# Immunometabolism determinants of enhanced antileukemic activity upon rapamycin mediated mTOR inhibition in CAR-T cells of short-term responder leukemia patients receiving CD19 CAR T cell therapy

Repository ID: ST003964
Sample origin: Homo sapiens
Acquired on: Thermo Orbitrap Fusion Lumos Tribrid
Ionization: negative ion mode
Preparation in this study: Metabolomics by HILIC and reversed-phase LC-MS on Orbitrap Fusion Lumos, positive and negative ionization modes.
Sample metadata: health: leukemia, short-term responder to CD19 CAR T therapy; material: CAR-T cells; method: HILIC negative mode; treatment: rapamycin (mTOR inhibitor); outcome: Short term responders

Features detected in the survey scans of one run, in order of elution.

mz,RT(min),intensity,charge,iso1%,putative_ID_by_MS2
130.087,9.73,1.1e6,1,8,C6H12NO2-
156.912,9.76,8.8e5,-,-,
146.966,9.78,5.9e5,-,-,
267.066,9.79,2.6e6,1,8,C8H15N2O6S-
217.003,9.79,6.8e5,1,7,
172.958,9.81,6.1e5,-,-,
112.986,9.89,6.5e5,-,-,C2F3O2-
156.991,9.90,1.1e8,1,5,
352.945,9.90,8.0e6,1,9,
142.975,9.90,6.2e6,1,4,
450.922,9.90,3.8e6,1,10,
254.968,9.90,3.6e6,1,7,
548.899,9.90,1.2e6,1,14,
338.929,9.90,9.2e5,1,8,
646.877,9.90,5.6e5,1,15,
130.087,9.94,5.6e5,1,7,C6H12NO2-
181.072,9.98,1.8e6,1,6,C6H14O6 [M-H]-
112.986,10.02,2.8e6,-,-,C2F3O2-
141.017,10.06,1.8e6,-,-,
112.986,10.09,3.0e6,1,2,C2F3O2-
172.958,10.20,1.1e6,-,-,
208.935,10.21,5.8e5,-,-,
98.972,10.25,7.5e5,-,-,
156.912,10.25,6.8e5,-,-,
116.929,10.26,1.3e6,-,-,
251.071,10.28,3.0e6,-,-,C8H15N2O5S-
141.017,10.33,2.3e6,-,-,
217.003,10.33,1.0e6,1,6,
215.033,10.37,5.1e6,1,6,
242.052,10.37,1.6e6,1,6,
112.986,10.38,2.9e6,-,-,C2F3O2-
274.087,10.38,8.2e5,1,9,C10H16N3O4S-
287.994,10.39,2.0e6,1,13,
101.024,10.40,8.4e5,1,4,C4H5O3-
119.017,10.41,1.2e6,1,5,
113.024,10.41,9.5e5,-,-,
143.035,10.41,5.9e5,-,-,
124.122,10.42,9.2e6,1,5,
304.185,10.42,1.2e6,1,14,
221.031,10.42,7.0e5,-,-,
206.125,10.43,6.6e6,1,7,
288.128,10.43,1.4e6,1,11,
370.131,10.43,1.4e6,1,12,
452.135,10.43,1.1e6,1,14,
534.138,10.43,7.4e5,1,18,
101.024,10.43,6.4e5,1,5,C4H5O3-
142.020,10.44,2.1e7,-,-,
179.056,10.44,3.4e6,1,6,
119.035,10.44,1.4e6,-,-,
239.077,10.44,6.6e5,1,10,
116.973,10.45,5.7e5,-,-,
141.006,10.46,8.8e5,-,-,
127.001,10.47,1.8e7,1,4,
141.010,10.47,4.0e6,-,-,
291.008,10.48,8.7e6,-,-,
373.011,10.48,7.8e6,1,9,
209.004,10.48,2.8e6,1,6,
305.023,10.49,2.2e8,1,9,
387.026,10.49,1.8e8,1,11,
223.020,10.49,1.1e8,1,7,
469.029,10.49,9.8e7,1,13,
715.039,10.49,1.6e7,1,20,
797.043,10.49,4.7e6,1,21,
455.014,10.49,4.0e6,1,12,
537.017,10.49,2.5e6,1,15,
701.024,10.49,1.1e6,1,17,
124.002,10.49,8.4e5,-,-,
141.017,10.50,6.6e8,1,5,
551.032,10.50,5.8e7,1,14,
633.036,10.50,2.9e7,1,17,
619.021,10.50,1.3e6,1,19,
70.338,10.50,5.9e5,-,-,
292.011,10.51,7.1e5,-,-,
223.033,10.52,8.6e5,-,-,
223.010,10.52,7.1e5,-,-,
172.958,10.54,6.8e5,-,-,
119.017,10.55,1.4e6,-,-,
119.035,10.55,1.2e6,-,-,
141.030,10.56,5.6e5,-,-,
124.007,10.57,1.9e7,1,2,C2H7NO3S [M-H]-
206.010,10.57,3.6e6,1,4,
370.017,10.57,1.1e6,1,9,
79.957,10.57,1.0e6,-,-,
452.020,10.57,8.5e5,1,10,
288.014,10.57,8.4e5,-,-,
119.017,10.63,1.9e6,1,3,
179.038,10.63,1.2e6,-,-,C6H11O4S-
221.031,10.65,3.0e6,1,3,
87.009,10.65,6.4e5,1,3,C3H3O3-
307.033,10.68,1.1e6,1,13,
210.038,10.68,6.1e5,-,-,
389.036,10.68,6.1e5,1,12,
225.029,10.69,2.2e6,1,7,
121.044,10.71,1.1e8,1,5,
77.055,10.71,1.0e7,1,3,
265.078,10.71,7.3e6,1,8,
128.035,10.71,4.3e6,-,-,C5H6NO3-
120.039,10.71,2.3e6,-,-,
309.042,10.71,2.0e6,1,8,
102.028,10.71,1.9e6,1,3,
